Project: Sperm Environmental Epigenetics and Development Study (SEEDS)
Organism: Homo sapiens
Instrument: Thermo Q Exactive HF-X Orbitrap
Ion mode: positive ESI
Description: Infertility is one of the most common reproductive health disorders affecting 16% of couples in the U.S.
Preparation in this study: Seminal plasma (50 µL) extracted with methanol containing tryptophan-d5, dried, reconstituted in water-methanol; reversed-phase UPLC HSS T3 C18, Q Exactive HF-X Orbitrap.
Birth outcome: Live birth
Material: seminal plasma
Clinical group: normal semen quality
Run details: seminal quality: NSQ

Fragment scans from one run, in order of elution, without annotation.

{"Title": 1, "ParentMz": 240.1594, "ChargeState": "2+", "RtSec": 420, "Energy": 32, "peak_mz": [55.0545, 81.0701, 84.0809, 86.0958, 99.0808, 173.1122, 181.9160, 199.1460, 208.1508, 222.1497, 226.0485, 228.9993, 234.1504, 240.1613, 242.0368, 319.2374, 363.2278, 364.2305], "I": [105, 999, 480, 111, 547, 127, 184, 288, 105, 211, 173, 78, 303, 426, 110, 215, 408, 79]}

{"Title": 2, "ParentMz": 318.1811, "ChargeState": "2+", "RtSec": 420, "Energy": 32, "peak_mz": [84.0446, 86.0965, 110.0714, 141.1019, 146.0610, 156.0764, 159.0920, 188.0708, 205.0972, 205.1413, 221.1046, 249.0985, 252.1671, 267.1094, 291.6695, 300.6764, 309.6791, 318.1772], "I": [48, 860, 104, 77, 68, 80, 39, 929, 999, 40, 53, 73, 50, 102, 49, 39, 53, 508]}

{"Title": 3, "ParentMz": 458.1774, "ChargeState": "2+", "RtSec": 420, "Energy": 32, "peak_mz": [86.0965, 88.0395, 110.0715, 141.1025, 156.1019, 159.0918, 183.1131, 201.1236, 202.1269, 229.1183, 253.0931, 271.1045, 340.1255, 350.1097, 368.1204, 483.1458, 687.2383, 688.2409], "I": [241, 62, 340, 83, 127, 28, 54, 999, 66, 79, 128, 28, 31, 37, 94, 91, 194, 58]}

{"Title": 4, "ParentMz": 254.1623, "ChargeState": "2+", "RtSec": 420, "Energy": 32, "peak_mz": [72.0809, 79.0544, 81.0700, 99.0806, 110.0714, 114.1031, 156.0766, 223.1626, 234.1492, 236.1529, 236.6559, 237.6010, 240.9353, 245.1596, 246.6055, 288.1960, 337.1322, 347.2421], "I": [93, 59, 999, 668, 115, 983, 153, 77, 97, 310, 94, 68, 77, 152, 177, 439, 93, 353]}

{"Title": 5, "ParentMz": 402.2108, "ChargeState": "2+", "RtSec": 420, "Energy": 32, "peak_mz": [72.0809, 84.0812, 86.0963, 87.0552, 88.0394, 102.0541, 110.0714, 116.0355, 133.0609, 203.1022, 215.1006, 215.1423, 231.0974, 273.1227, 360.1396, 382.1548, 473.2254, 572.2936], "I": [454, 66, 92, 191, 77, 62, 82, 56, 999, 212, 55, 52, 300, 83, 202, 93, 133, 78]}

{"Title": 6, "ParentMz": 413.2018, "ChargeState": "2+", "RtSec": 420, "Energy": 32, "peak_mz": [70.0656, 72.0810, 74.0604, 84.0447, 86.0972, 87.0555, 110.0718, 133.0616, 140.0709, 155.0432, 168.0664, 185.0948, 203.1031, 231.0993, 301.1394, 302.7783, 306.2193, 595.3145], "I": [500, 389, 912, 499, 293, 266, 365, 532, 382, 438, 188, 215, 999, 414, 715, 211, 207, 681]}

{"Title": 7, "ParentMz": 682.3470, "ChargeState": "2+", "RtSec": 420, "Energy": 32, "peak_mz": [129.1024, 136.0758, 226.0818, 227.0662, 243.1426, 244.0925, 355.1231, 356.1109, 373.1350, 389.2099, 469.1943, 486.2210, 503.2546, 666.3207, 673.3399, 673.8394, 682.3492, 765.3884], "I": [985, 739, 588, 632, 552, 857, 468, 530, 783, 439, 749, 501, 425, 999, 690, 507, 542, 628]}

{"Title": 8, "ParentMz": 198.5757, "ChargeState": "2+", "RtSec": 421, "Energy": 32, "peak_mz": [74.0967, 74.9383, 100.0756, 104.9484, 106.9638, 134.9589, 145.9686, 152.9695, 159.0154, 166.9577, 168.9749, 170.9802, 176.0652, 180.0664, 181.1170, 184.9701, 185.0712, 194.0769], "I": [485, 93, 104, 406, 748, 468, 100, 999, 101, 121, 230, 118, 181, 156, 148, 609, 355, 99]}

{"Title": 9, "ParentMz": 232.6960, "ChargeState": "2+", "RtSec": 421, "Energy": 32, "peak_mz": [55.0547, 72.0809, 84.0808, 85.0284, 144.1289, 166.1211, 174.1205, 183.9124, 188.1171, 200.6562, 201.0460, 201.1823, 214.6726, 215.1780, 223.1556, 223.6773, 224.1827, 393.3107], "I": [205, 797, 413, 292, 217, 196, 193, 173, 453, 195, 262, 582, 376, 999, 253, 905, 583, 682]}

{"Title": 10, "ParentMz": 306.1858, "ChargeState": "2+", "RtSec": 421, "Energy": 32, "peak_mz": [59.0359, 59.8207, 63.7789, 73.8621, 81.0700, 84.0449, 84.0811, 91.4510, 110.0709, 112.2751, 118.5345, 130.0505, 186.1236, 205.1221, 219.8697, 296.6822, 297.1816, 456.1904], "I": [330, 378, 347, 327, 463, 559, 999, 333, 440, 387, 337, 547, 436, 909, 559, 532, 404, 334]}

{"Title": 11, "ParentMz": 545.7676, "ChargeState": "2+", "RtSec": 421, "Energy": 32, "peak_mz": [87.0553, 120.0812, 249.1238, 267.1338, 356.1621, 390.1936, 398.7068, 399.2073, 404.1914, 412.7035, 472.2351, 500.2262, 536.7623, 597.2376, 614.2644, 796.4056, 824.4025, 825.3984], "I": [87, 999, 111, 287, 98, 101, 479, 143, 100, 111, 100, 111, 93, 93, 376, 108, 321, 103]}

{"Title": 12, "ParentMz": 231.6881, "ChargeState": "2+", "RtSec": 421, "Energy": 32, "peak_mz": [58.0654, 81.0700, 84.0808, 86.0963, 99.0807, 112.1122, 166.1230, 188.1170, 199.1463, 200.1535, 214.1705, 214.6713, 223.1756, 223.6764, 231.6880, 334.2379, 363.2280, 405.3116], "I": [132, 419, 291, 93, 139, 105, 93, 100, 133, 211, 442, 130, 999, 244, 92, 87, 101, 133]}

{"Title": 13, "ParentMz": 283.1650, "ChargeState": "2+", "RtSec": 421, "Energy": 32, "peak_mz": [110.0713, 156.0771, 159.1175, 195.0883, 201.1268, 213.0981, 216.1185, 230.1173, 247.1367, 256.1494, 256.6512, 259.6749, 265.1552, 265.6546, 285.0113, 299.1989, 301.0599, 317.2122], "I": [915, 794, 155, 261, 150, 999, 152, 150, 115, 279, 135, 154, 719, 240, 285, 153, 180, 114]}

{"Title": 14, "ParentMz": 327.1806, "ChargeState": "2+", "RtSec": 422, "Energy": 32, "peak_mz": [91.0541, 103.0546, 107.0495, 110.0714, 131.0493, 263.1643, 272.1697, 272.6682, 281.1759, 281.6759, 286.1671, 295.1724, 295.6708, 304.1783, 304.6796, 318.1761, 318.6749, 327.1812], "I": [43, 77, 41, 205, 69, 46, 209, 101, 219, 63, 45, 294, 111, 834, 275, 132, 57, 999]}

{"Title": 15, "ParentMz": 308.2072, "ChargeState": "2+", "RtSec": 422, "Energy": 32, "peak_mz": [69.0698, 84.0809, 86.0964, 110.0714, 129.1028, 130.0864, 147.1125, 156.0769, 208.8822, 215.1391, 218.8667, 227.1781, 243.1341, 260.1974, 262.8967, 373.2805, 484.3093, 502.3181], "I": [81, 116, 999, 39, 125, 97, 229, 40, 56, 209, 42, 54, 113, 91, 45, 71, 44, 176]}

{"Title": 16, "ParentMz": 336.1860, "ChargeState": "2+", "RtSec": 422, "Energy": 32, "peak_mz": [91.0548, 110.0714, 119.0498, 136.0758, 137.0793, 156.0768, 218.8712, 288.1458, 304.1777, 309.1700, 313.1870, 318.1782, 319.1419, 327.1812, 444.2845, 462.2939, 472.2824, 490.2871], "I": [61, 383, 82, 999, 99, 480, 63, 73, 107, 92, 99, 153, 206, 62, 200, 94, 125, 83]}

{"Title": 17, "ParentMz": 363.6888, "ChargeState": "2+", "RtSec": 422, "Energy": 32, "peak_mz": [84.0809, 86.0965, 101.1076, 110.0716, 136.0760, 167.0931, 182.0815, 195.0873, 234.1492, 297.1850, 302.2110, 315.1967, 319.2370, 345.2193, 345.6783, 346.1946, 354.6827, 376.1603], "I": [999, 266, 191, 317, 376, 163, 137, 356, 731, 169, 188, 195, 654, 144, 221, 193, 130, 170]}

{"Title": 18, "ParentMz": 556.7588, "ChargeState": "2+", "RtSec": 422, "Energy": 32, "peak_mz": [87.0552, 110.0714, 120.0811, 294.1174, 366.1039, 409.6964, 432.7007, 483.2293, 497.7277, 506.2344, 506.7368, 525.7552, 547.7554, 548.2477, 548.7451, 556.7595, 619.2223, 747.4193], "I": [25, 26, 76, 18, 46, 24, 19, 30, 22, 96, 36, 38, 22, 59, 28, 999, 36, 20]}

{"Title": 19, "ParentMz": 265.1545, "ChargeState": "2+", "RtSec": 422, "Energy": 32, "peak_mz": [69.0705, 110.0714, 156.0766, 159.1163, 167.0927, 195.0884, 201.1282, 202.9872, 213.0993, 216.1206, 220.9964, 229.1227, 244.5926, 256.1511, 265.1563, 299.1961, 302.7965, 317.2097], "I": [101, 815, 695, 85, 183, 222, 206, 145, 999, 95, 121, 91, 93, 113, 248, 107, 97, 99]}

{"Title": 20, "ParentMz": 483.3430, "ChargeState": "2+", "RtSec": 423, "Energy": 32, "peak_mz": [70.0653, 72.0806, 81.0694, 84.0444, 84.0808, 86.0963, 110.0714, 116.0708, 129.1024, 136.0764, 201.1256, 321.2303, 322.2251, 367.2527, 420.3105, 438.3193, 465.3310, 483.3410], "I": [26, 26, 16, 24, 62, 41, 38, 19, 40, 22, 16, 16, 37, 36, 20, 119, 22, 999]}

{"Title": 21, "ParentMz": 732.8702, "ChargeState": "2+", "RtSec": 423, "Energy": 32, "peak_mz": [119.0817, 129.1025, 136.0759, 147.0766, 195.0768, 226.1200, 230.1140, 243.1449, 244.0922, 245.0770, 345.1402, 358.1616, 389.2094, 503.2545, 666.3209, 732.8723, 765.3899, 878.4755], "I": [999, 817, 610, 394, 425, 421, 935, 423, 345, 561, 530, 443, 420, 435, 890, 328, 574, 380]}

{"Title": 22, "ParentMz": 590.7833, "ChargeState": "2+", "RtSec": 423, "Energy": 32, "peak_mz": [110.0715, 113.0711, 114.0551, 141.0657, 156.0770, 195.1131, 212.1396, 240.1341, 241.1306, 538.7545, 560.2804, 568.7888, 569.2900, 669.3323, 760.3840, 798.3765, 897.4450, 898.4453], "I": [344, 207, 83, 73, 400, 95, 654, 388, 76, 80, 81, 999, 519, 136, 95, 234, 396, 161]}

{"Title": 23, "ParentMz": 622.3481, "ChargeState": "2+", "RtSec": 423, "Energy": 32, "peak_mz": [86.0965, 101.0710, 102.0550, 129.1023, 147.1128, 185.1649, 213.1597, 231.0974, 259.0923, 261.1556, 332.1928, 341.2178, 431.2624, 507.2672, 507.7660, 516.2729, 903.4792, 1031.5374], "I": [796, 492, 154, 414, 180, 999, 479, 214, 150, 264, 446, 155, 194, 348, 144, 211, 330, 216]}

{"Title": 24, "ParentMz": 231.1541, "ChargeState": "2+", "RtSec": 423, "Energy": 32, "peak_mz": [58.0654, 81.0701, 84.0810, 86.0960, 99.0807, 112.1124, 143.1015, 157.1183, 164.1076, 199.1465, 199.6488, 200.1546, 214.1695, 217.0311, 223.1753, 334.2366, 363.2284, 405.3114], "I": [110, 299, 216, 76, 83, 86, 75, 72, 66, 311, 63, 277, 444, 106, 999, 71, 66, 140]}

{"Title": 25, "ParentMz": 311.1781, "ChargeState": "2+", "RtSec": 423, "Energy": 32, "peak_mz": [84.0446, 85.0286, 110.0715, 130.0502, 191.6467, 205.6437, 219.1677, 233.1651, 247.1624, 247.6642, 256.1686, 270.1654, 288.1757, 288.6766, 301.6667, 311.1791, 336.2516, 456.2825], "I": [207, 159, 185, 175, 71, 78, 129, 163, 315, 135, 170, 133, 692, 220, 98, 999, 77, 70]}

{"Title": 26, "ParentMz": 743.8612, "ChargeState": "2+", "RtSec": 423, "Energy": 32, "peak_mz": [110.0715, 119.0816, 129.1022, 136.0759, 195.0770, 230.1137, 244.0896, 345.1411, 642.3567, 670.8270, 688.3004, 735.3507, 743.8658, 787.3672, 900.4518, 1013.5405, 1142.5858, 1257.6154], "I": [77, 109, 47, 26, 39, 62, 26, 29, 28, 31, 45, 50, 999, 43, 49, 30, 28, 69]}

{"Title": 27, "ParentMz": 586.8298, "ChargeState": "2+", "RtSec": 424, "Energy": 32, "peak_mz": [84.0444, 84.0808, 86.0965, 101.0707, 102.0549, 110.0715, 120.0809, 129.1023, 131.1182, 159.0910, 163.0718, 195.0815, 225.1237, 231.0996, 242.1507, 261.1548, 577.8344, 931.5062], "I": [443, 413, 718, 149, 179, 999, 249, 420, 250, 117, 652, 128, 143, 150, 226, 148, 148, 269]}

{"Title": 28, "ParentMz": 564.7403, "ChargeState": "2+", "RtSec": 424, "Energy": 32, "peak_mz": [84.0445, 84.0812, 86.0964, 101.0713, 102.0546, 110.0715, 129.1020, 136.0781, 156.0778, 185.1644, 443.2725, 462.2978, 542.7300, 546.3035, 550.2681, 550.5898, 556.2426, 564.7442], "I": [400, 261, 819, 216, 217, 976, 237, 239, 185, 323, 260, 237, 229, 741, 371, 182, 204, 999]}

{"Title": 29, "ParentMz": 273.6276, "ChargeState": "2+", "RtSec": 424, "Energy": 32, "peak_mz": [85.0285, 86.0317, 110.0716, 111.0805, 112.0837, 121.0291, 128.1071, 156.0775, 167.0345, 179.0341, 197.0443, 202.9132, 205.1220, 213.1086, 214.1159, 220.8814, 258.9010, 273.6264], "I": [999, 393, 207, 105, 108, 274, 133, 157, 276, 118, 151, 235, 116, 108, 500, 158, 473, 223]}

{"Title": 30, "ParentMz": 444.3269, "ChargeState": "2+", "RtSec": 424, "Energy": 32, "peak_mz": [70.0653, 72.0810, 81.0699, 84.0808, 98.0962, 99.0805, 110.0714, 112.1122, 129.1383, 268.2164, 299.2005, 426.3120, 426.8142, 434.8180, 435.3242, 435.8206, 535.4221, 537.4294], "I": [155, 159, 533, 508, 227, 254, 610, 731, 371, 252, 347, 325, 194, 358, 999, 429, 359, 191]}

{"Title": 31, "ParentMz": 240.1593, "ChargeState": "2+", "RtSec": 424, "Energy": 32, "peak_mz": [52.8238, 58.3292, 81.0697, 84.0807, 99.0807, 104.9638, 181.9178, 188.1183, 199.1488, 222.1530, 223.1591, 226.0471, 227.0237, 228.0227, 228.0816, 229.0002, 242.0383], "I": [277, 290, 775, 639, 506, 319, 999, 355, 533, 715, 574, 979, 414, 437, 350, 516, 508]}

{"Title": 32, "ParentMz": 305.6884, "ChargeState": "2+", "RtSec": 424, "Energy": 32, "peak_mz": [84.0445, 85.0284, 130.0500, 233.1592, 242.1647, 256.1616, 265.1671, 288.1701, 288.6700, 296.6798, 297.1821, 305.6851, 400.2864, 417.3158, 436.3068, 463.3158, 481.3274, 482.3305], "I": [999, 130, 455, 166, 104, 200, 242, 422, 131, 283, 108, 183, 188, 83, 230, 194, 566, 130]}

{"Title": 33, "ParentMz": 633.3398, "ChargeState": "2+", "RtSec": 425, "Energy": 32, "peak_mz": [101.0711, 110.0715, 129.1022, 130.0495, 130.0860, 147.1130, 185.1650, 213.1602, 518.7528, 527.2635, 566.3074, 583.8080, 624.8284, 633.3400, 908.4285, 925.4537, 1036.4830, 1053.5198], "I": [60, 71, 79, 27, 29, 35, 137, 41, 25, 33, 24, 32, 26, 999, 26, 69, 25, 49]}

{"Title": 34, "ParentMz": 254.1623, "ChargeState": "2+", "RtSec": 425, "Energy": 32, "peak_mz": [72.0811, 81.0700, 97.0764, 99.0805, 114.1027, 161.1196, 162.1279, 186.1287, 187.1159, 196.1215, 214.1578, 234.1483, 236.1515, 245.1575, 288.1961, 289.1991, 347.2449, 348.2467], "I": [106, 999, 89, 604, 950, 64, 52, 45, 65, 92, 45, 71, 141, 67, 450, 78, 316, 63]}

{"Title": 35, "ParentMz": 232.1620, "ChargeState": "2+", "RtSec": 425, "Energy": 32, "peak_mz": [55.0546, 81.0698, 84.0809, 85.0287, 165.1146, 166.1234, 167.1115, 174.1207, 183.9126, 187.1645, 188.1174, 188.6182, 200.1537, 201.1604, 214.1601, 223.1668, 223.6702, 391.2603], "I": [343, 263, 645, 453, 254, 385, 317, 408, 434, 238, 999, 200, 208, 260, 368, 712, 224, 306]}

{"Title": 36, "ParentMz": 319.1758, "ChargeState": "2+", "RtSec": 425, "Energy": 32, "peak_mz": [84.0445, 102.0552, 110.0713, 156.0769, 176.0823, 202.8735, 218.8685, 220.8840, 221.1032, 249.0979, 267.1080, 271.2061, 289.2182, 292.1593, 299.2003, 301.1645, 319.1731, 322.9493], "I": [477, 260, 999, 957, 221, 220, 239, 274, 282, 695, 582, 189, 277, 718, 230, 269, 648, 247]}

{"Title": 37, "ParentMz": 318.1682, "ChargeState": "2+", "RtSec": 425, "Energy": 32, "peak_mz": [70.3234, 81.0697, 84.0442, 84.0809, 110.0714, 131.0856, 156.0770, 202.8725, 218.8679, 221.1037, 249.0991, 267.1085, 285.1195, 297.1833, 309.6832], "I": [163, 255, 315, 307, 944, 181, 999, 189, 191, 410, 901, 735, 291, 370, 204]}

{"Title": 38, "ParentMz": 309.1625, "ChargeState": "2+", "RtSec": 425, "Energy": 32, "peak_mz": [81.0702, 84.0446, 84.0808, 99.0815, 110.0711, 134.0603, 156.0766, 189.0922, 190.8741, 208.8841, 218.8675, 221.1037, 249.0964, 250.1008, 262.8944, 267.1086, 285.1182, 297.1879], "I": [295, 323, 288, 194, 999, 234, 598, 148, 293, 381, 346, 469, 678, 176, 464, 735, 205, 306]}

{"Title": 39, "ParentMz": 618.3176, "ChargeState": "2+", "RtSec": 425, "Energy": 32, "peak_mz": [86.0965, 129.1024, 136.0759, 147.0764, 181.0613, 199.1805, 217.0820, 226.1200, 243.1456, 245.0768, 246.0799, 358.1608, 359.1642, 389.2102, 471.2457, 503.2531, 666.3214, 765.3909], "I": [373, 271, 227, 97, 130, 79, 481, 142, 127, 999, 85, 560, 92, 101, 174, 92, 222, 176]}

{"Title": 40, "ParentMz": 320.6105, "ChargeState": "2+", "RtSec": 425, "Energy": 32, "peak_mz": [84.0446, 86.0966, 102.0552, 132.1032, 219.0523, 220.8775, 243.0807, 290.0455, 293.1706, 298.5990, 299.1010, 308.0537, 311.6054, 312.1033, 320.6107, 336.0508, 354.0596, 483.1054], "I": [167, 488, 75, 44, 50, 34, 60, 93, 30, 251, 71, 140, 199, 39, 999, 94, 130, 114]}

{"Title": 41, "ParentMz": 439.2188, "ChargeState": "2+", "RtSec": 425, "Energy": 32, "peak_mz": [70.0654, 84.0445, 84.0811, 86.0969, 88.0394, 110.0719, 118.1653, 129.1017, 133.0614, 179.1689, 198.8382, 244.0903, 290.1059, 421.2262, 758.8256], "I": [228, 353, 458, 286, 812, 999, 163, 230, 336, 152, 158, 188, 172, 478, 201]}

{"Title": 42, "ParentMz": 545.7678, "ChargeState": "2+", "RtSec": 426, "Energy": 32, "peak_mz": [84.0444, 84.0806, 86.0964, 87.0555, 110.0717, 120.0813, 129.1026, 245.0770, 267.1339, 398.7089, 399.1246, 400.1319, 442.2694, 536.7579, 597.2430, 614.2563, 796.3925, 824.4012], "I": [140, 146, 285, 97, 540, 999, 157, 106, 196, 458, 595, 108, 452, 108, 120, 310, 147, 296]}

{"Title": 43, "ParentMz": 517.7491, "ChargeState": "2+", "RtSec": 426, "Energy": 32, "peak_mz": [84.0445, 115.0503, 157.0609, 159.0923, 185.0562, 188.0707, 202.0822, 205.0971, 408.2043, 465.7249, 474.2824, 500.2314, 508.7436, 509.2407, 603.3259, 732.3674, 833.4171, 834.4140], "I": [233, 459, 495, 270, 372, 753, 999, 468, 193, 190, 241, 235, 518, 476, 708, 482, 667, 197]}

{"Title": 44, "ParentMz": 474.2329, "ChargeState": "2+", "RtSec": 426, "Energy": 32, "peak_mz": [74.0601, 84.0445, 86.0964, 87.0554, 88.0394, 129.0660, 143.0815, 159.0922, 171.0765, 188.0706, 188.1042, 205.0974, 216.0980, 442.7166, 465.2286, 465.7232, 603.3251, 732.3684], "I": [407, 398, 333, 696, 453, 357, 545, 459, 524, 948, 788, 584, 648, 456, 912, 847, 887, 999]}

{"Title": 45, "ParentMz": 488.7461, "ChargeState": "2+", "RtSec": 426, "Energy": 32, "peak_mz": [70.0652, 110.0716, 120.0649, 120.0813, 123.0440, 131.0858, 136.0759, 208.1340, 267.1326, 312.1585, 324.2166, 341.6857, 358.1670, 424.2489, 442.2598, 470.2535, 500.2212, 710.3605], "I": [686, 187, 146, 999, 151, 293, 176, 164, 206, 264, 189, 361, 166, 250, 742, 322, 483, 316]}

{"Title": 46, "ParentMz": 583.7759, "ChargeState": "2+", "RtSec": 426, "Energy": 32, "peak_mz": [84.0445, 84.0811, 86.0966, 101.0710, 110.0715, 113.0712, 129.1024, 156.0769, 159.0762, 212.1399, 240.1348, 532.2687, 561.7802, 562.2812, 669.3314, 784.3658, 883.4285, 884.4255], "I": [186, 129, 398, 117, 542, 217, 166, 437, 171, 653, 416, 187, 999, 511, 296, 209, 369, 143]}

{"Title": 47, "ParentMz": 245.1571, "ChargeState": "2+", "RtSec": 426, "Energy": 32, "peak_mz": [70.0652, 72.0810, 79.0549, 81.0700, 99.0806, 113.0349, 114.1028, 120.0811, 145.0874, 183.9120, 187.1149, 196.1196, 217.9550, 227.1480, 236.1520, 236.6552, 288.1941, 347.2461], "I": [423, 135, 110, 999, 273, 122, 928, 391, 109, 267, 303, 249, 122, 119, 431, 119, 338, 221]}

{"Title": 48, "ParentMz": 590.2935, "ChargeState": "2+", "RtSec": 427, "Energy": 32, "peak_mz": [84.0445, 84.0807, 86.0966, 101.0706, 102.0550, 110.0716, 129.1023, 130.0499, 136.0755, 141.0659, 159.0765, 187.0706, 223.1460, 497.2599, 568.7885, 594.3414, 722.3990, 993.5035], "I": [611, 434, 648, 238, 311, 999, 539, 224, 241, 391, 449, 338, 322, 352, 507, 278, 565, 241]}

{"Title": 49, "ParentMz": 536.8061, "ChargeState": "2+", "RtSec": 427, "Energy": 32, "peak_mz": [84.0445, 84.0811, 86.0965, 110.0714, 129.1027, 129.1387, 136.0869, 155.0922, 159.0916, 421.7179, 514.7086, 515.2066, 521.5889, 521.9055, 526.2572, 527.7283, 807.4825, 935.5286], "I": [79, 123, 161, 999, 105, 81, 77, 71, 95, 114, 265, 101, 111, 113, 77, 114, 70, 80]}

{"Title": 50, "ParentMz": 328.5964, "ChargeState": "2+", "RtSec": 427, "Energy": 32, "peak_mz": [70.0651, 86.0967, 87.0555, 130.0654, 132.0811, 146.0600, 159.0918, 170.0612, 188.0707, 279.7782, 291.5955, 311.0676, 312.1275, 312.6085, 334.6196, 339.0598, 378.1548, 400.1648], "I": [104, 196, 115, 999, 181, 89, 982, 129, 407, 120, 130, 118, 84, 110, 121, 88, 227, 330]}

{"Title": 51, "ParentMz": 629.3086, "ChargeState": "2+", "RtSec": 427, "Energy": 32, "peak_mz": [110.0713, 126.0555, 129.1024, 138.0547, 144.0657, 186.0766, 201.1241, 204.0875, 217.0827, 245.0757, 444.2888, 516.2449, 629.3094, 735.4067, 735.7337, 787.3685, 900.4655, 1001.0572], "I": [392, 183, 148, 126, 141, 126, 304, 123, 119, 186, 94, 110, 999, 90, 87, 84, 80, 85]}

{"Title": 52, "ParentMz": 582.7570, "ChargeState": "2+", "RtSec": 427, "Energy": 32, "peak_mz": [84.0447, 84.0810, 86.0966, 101.0711, 110.0717, 129.0678, 129.1023, 136.0760, 159.0757, 187.1444, 197.1297, 504.2470, 504.5845, 609.2528, 653.7704, 654.2726, 755.8715, 756.3630], "I": [269, 254, 999, 217, 445, 102, 325, 247, 213, 195, 165, 286, 137, 117, 320, 248, 400, 251]}

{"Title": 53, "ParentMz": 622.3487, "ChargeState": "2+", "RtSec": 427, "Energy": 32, "peak_mz": [86.0965, 101.0710, 102.0547, 110.0713, 120.0804, 129.1018, 136.0756, 185.1651, 201.1226, 213.1597, 231.0992, 261.1562, 274.0931, 332.1993, 507.2561, 613.3344, 903.4735, 1031.5289], "I": [905, 449, 133, 999, 165, 431, 196, 455, 254, 225, 100, 103, 104, 187, 151, 111, 145, 104]}

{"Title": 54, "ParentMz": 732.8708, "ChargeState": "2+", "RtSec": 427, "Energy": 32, "peak_mz": [110.0716, 112.0871, 115.0866, 188.0717, 195.0762, 205.0971, 213.0878, 225.1714, 231.0979, 241.0818, 251.1134, 380.1561, 398.1669, 415.1935, 474.2825, 546.2889, 603.3261, 714.3569], "I": [417, 577, 495, 361, 452, 317, 459, 350, 417, 813, 445, 718, 431, 999, 351, 660, 787, 609]}

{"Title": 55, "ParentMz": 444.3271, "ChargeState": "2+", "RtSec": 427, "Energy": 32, "peak_mz": [84.0807, 86.0964, 110.0715, 112.1125, 129.1380, 130.0657, 136.0764, 143.0739, 159.0929, 188.0710, 251.1031, 400.2599, 422.1568, 422.6637, 426.3090, 435.3235, 435.8211, 537.4424], "I": [475, 245, 566, 700, 321, 500, 255, 268, 437, 445, 999, 214, 622, 249, 242, 602, 270, 314]}

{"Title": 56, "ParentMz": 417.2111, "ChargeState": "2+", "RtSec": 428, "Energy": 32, "peak_mz": [70.0653, 74.0601, 84.0445, 86.0965, 102.0551, 140.0703, 159.0951, 168.0656, 185.0923, 188.0708, 203.1029, 205.0975, 231.0976, 269.1240, 417.2163, 603.3248, 604.3307, 732.3695], "I": [149, 931, 451, 150, 231, 338, 145, 202, 217, 509, 999, 255, 469, 183, 215, 858, 212, 189]}

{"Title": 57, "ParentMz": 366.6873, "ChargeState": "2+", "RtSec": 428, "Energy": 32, "peak_mz": [70.0653, 84.0445, 86.0964, 102.0550, 112.0870, 115.0863, 130.0654, 146.0603, 159.0919, 188.0706, 189.0732, 205.0971, 334.6793, 335.1814, 369.1898, 397.1824, 482.2705, 510.2688], "I": [191, 236, 278, 127, 188, 134, 317, 153, 655, 999, 88, 299, 321, 109, 111, 524, 248, 281]}

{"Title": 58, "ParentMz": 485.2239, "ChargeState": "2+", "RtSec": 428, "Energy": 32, "peak_mz": [70.0654, 84.0447, 84.0806, 86.0967, 110.0713, 129.1028, 156.0765, 159.0924, 188.0705, 201.1234, 216.0984, 335.6426, 392.1831, 392.6852, 476.7092, 485.2237, 761.3790, 947.4703], "I": [30, 23, 27, 39, 41, 20, 24, 30, 34, 39, 20, 49, 178, 45, 31, 999, 26, 44]}

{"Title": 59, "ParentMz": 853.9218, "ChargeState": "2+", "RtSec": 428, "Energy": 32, "peak_mz": [129.1022, 187.1440, 197.1298, 216.0982, 218.1499, 308.1603, 326.1710, 393.2488, 411.2591, 421.2446, 439.2579, 570.2917, 634.7972, 635.2974, 836.3619, 853.9120, 1268.5643, 1269.5720], "I": [95, 89, 81, 53, 67, 61, 183, 58, 85, 70, 51, 74, 363, 193, 47, 999, 346, 177]}

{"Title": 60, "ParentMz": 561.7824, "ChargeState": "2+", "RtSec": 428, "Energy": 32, "peak_mz": [84.0444, 102.0549, 129.1024, 227.0643, 284.0874, 337.1506, 355.1613, 383.1553, 433.3070, 561.7837, 572.3360, 589.3618, 594.3392, 595.3368, 704.3879, 705.3732, 722.3988, 723.4006], "I": [392, 168, 326, 139, 176, 312, 913, 223, 139, 643, 198, 151, 652, 138, 202, 451, 999, 268]}

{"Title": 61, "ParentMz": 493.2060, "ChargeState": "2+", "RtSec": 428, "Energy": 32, "peak_mz": [84.0811, 86.0966, 110.0716, 130.0655, 159.0928, 291.5914, 311.0690, 312.6051, 339.0652, 369.1497, 378.1524, 378.6552, 400.1695, 461.2984, 462.6819, 471.1923, 471.6934, 484.2080], "I": [197, 224, 268, 164, 343, 290, 247, 182, 245, 183, 464, 174, 209, 183, 221, 999, 469, 186]}

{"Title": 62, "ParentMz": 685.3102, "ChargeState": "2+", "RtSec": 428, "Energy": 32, "peak_mz": [110.0713, 112.1122, 114.0554, 129.1032, 166.0877, 209.1304, 227.1388, 253.0909, 255.1352, 462.2444, 590.3341, 599.2634, 654.3118, 654.8071, 663.3161, 663.8171, 705.3711, 842.4389], "I": [212, 81, 36, 43, 44, 65, 265, 58, 43, 42, 60, 49, 76, 59, 999, 552, 38, 55]}

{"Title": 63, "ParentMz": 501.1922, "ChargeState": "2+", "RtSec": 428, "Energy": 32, "peak_mz": [70.0652, 72.0811, 84.0810, 86.0966, 87.0552, 88.0395, 110.0715, 129.1017, 130.0650, 143.0724, 159.0932, 201.1236, 479.1790, 492.1807, 585.3344, 591.0048, 591.3341, 591.6779], "I": [226, 215, 298, 674, 198, 276, 828, 284, 264, 429, 318, 999, 401, 266, 225, 251, 264, 214]}

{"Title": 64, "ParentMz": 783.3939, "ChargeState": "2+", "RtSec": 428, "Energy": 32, "peak_mz": [129.1023, 130.0861, 136.0757, 147.0765, 185.0917, 226.1207, 243.1449, 244.0923, 245.0763, 261.1196, 389.2115, 503.2543, 666.3210, 765.3879, 774.8799, 783.3953, 801.4017, 878.4706], "I": [677, 385, 484, 374, 272, 294, 355, 431, 318, 289, 383, 476, 999, 650, 288, 548, 268, 406]}

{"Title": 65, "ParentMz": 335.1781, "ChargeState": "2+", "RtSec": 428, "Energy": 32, "peak_mz": [91.0544, 110.0713, 119.0491, 136.0758, 137.0790, 147.0437, 156.0769, 159.0922, 297.1856, 301.1298, 315.1949, 317.1644, 317.6701, 319.1404, 326.1732, 397.1808, 470.2633, 488.2725], "I": [119, 458, 178, 999, 71, 104, 788, 178, 168, 172, 259, 306, 118, 322, 101, 68, 203, 100]}

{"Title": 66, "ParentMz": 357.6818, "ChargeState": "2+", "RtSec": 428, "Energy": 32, "peak_mz": [70.0652, 84.0441, 86.0965, 112.0870, 115.0869, 116.0711, 130.0656, 132.0817, 146.0602, 159.0914, 187.0886, 188.0704, 205.0977, 334.6815, 369.1894, 397.1820, 482.2723, 510.2682], "I": [237, 120, 345, 177, 133, 169, 326, 100, 193, 650, 108, 999, 241, 250, 126, 494, 261, 244]}

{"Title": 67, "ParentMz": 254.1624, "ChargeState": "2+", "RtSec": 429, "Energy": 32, "peak_mz": [72.0807, 81.0699, 99.0806, 108.3023, 114.1028, 129.8103, 181.2678, 214.1576, 215.8149, 236.1525, 240.9377, 245.1576, 288.1951, 347.2428], "I": [80, 999, 562, 64, 900, 77, 70, 75, 86, 162, 110, 98, 357, 257]}

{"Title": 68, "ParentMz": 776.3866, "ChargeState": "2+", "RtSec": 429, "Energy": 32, "peak_mz": [129.1023, 130.0499, 136.0759, 147.0763, 171.0765, 226.1188, 227.0665, 243.1450, 244.0926, 245.0762, 261.1187, 358.1611, 389.2104, 503.2547, 666.3199, 765.3881, 787.3911, 878.4753], "I": [813, 304, 625, 386, 396, 428, 326, 392, 571, 368, 293, 293, 449, 524, 999, 560, 277, 436]}

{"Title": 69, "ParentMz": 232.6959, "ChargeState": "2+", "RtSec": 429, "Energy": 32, "peak_mz": [58.0654, 81.0701, 84.0808, 85.0282, 112.1126, 173.0484, 174.1199, 187.1649, 188.1164, 201.0474, 201.1655, 215.1776, 215.6787, 224.1828, 224.6841, 232.6964, 336.2537, 407.3270], "I": [114, 75, 111, 56, 71, 56, 52, 226, 58, 87, 63, 340, 80, 999, 237, 129, 64, 128]}

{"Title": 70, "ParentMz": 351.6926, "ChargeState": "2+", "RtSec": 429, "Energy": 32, "peak_mz": [60.0444, 84.0445, 86.0964, 87.0554, 101.0711, 115.0506, 129.0657, 132.1020, 198.0875, 201.0986, 202.0817, 216.0970, 240.0974, 245.1848, 312.1294, 330.1392, 423.1595, 458.1987], "I": [41, 175, 999, 47, 100, 68, 49, 415, 78, 67, 45, 72, 38, 46, 81, 40, 38, 61]}

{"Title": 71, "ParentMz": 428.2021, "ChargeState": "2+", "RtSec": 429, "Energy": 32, "peak_mz": [70.0646, 84.0443, 84.0803, 86.0955, 110.0707, 112.0869, 203.1010, 231.0944, 251.1097, 269.1195, 312.1726, 335.1598, 406.1822, 428.1968, 603.3156, 647.3125, 833.4169, 834.4110], "I": [46, 38, 29, 56, 40, 33, 95, 39, 64, 45, 34, 68, 48, 999, 39, 34, 125, 32]}

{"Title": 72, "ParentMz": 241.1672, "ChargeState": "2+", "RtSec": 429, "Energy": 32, "peak_mz": [55.0546, 81.0699, 84.0809, 99.0805, 100.0752, 174.1205, 181.1341, 183.9124, 188.1184, 209.1240, 214.1519, 223.1580, 227.0187, 227.9388, 229.0009, 236.1636, 321.2563, 365.2418], "I": [172, 999, 474, 551, 320, 269, 170, 469, 230, 189, 270, 584, 234, 206, 253, 261, 309, 466]}

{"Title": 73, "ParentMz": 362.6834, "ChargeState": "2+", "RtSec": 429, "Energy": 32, "peak_mz": [60.0446, 86.0965, 87.0553, 115.0507, 132.1020, 154.0842, 274.1355, 283.1375, 324.1280, 352.1199, 353.6790, 369.1472, 452.1823, 480.1865, 523.2831, 565.2775, 593.2680, 610.3147], "I": [60, 999, 195, 186, 431, 64, 76, 252, 62, 62, 63, 78, 151, 178, 68, 163, 142, 100]}

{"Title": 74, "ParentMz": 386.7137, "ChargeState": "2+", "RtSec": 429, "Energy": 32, "peak_mz": [72.0812, 74.0604, 84.0814, 86.0970, 98.0970, 110.0711, 112.1130, 129.1027, 156.0773, 156.1029, 186.1250, 211.1829, 255.1715, 257.1649, 344.1922, 490.2639], "I": [332, 175, 361, 490, 370, 181, 238, 999, 139, 474, 262, 463, 352, 247, 251, 439]}
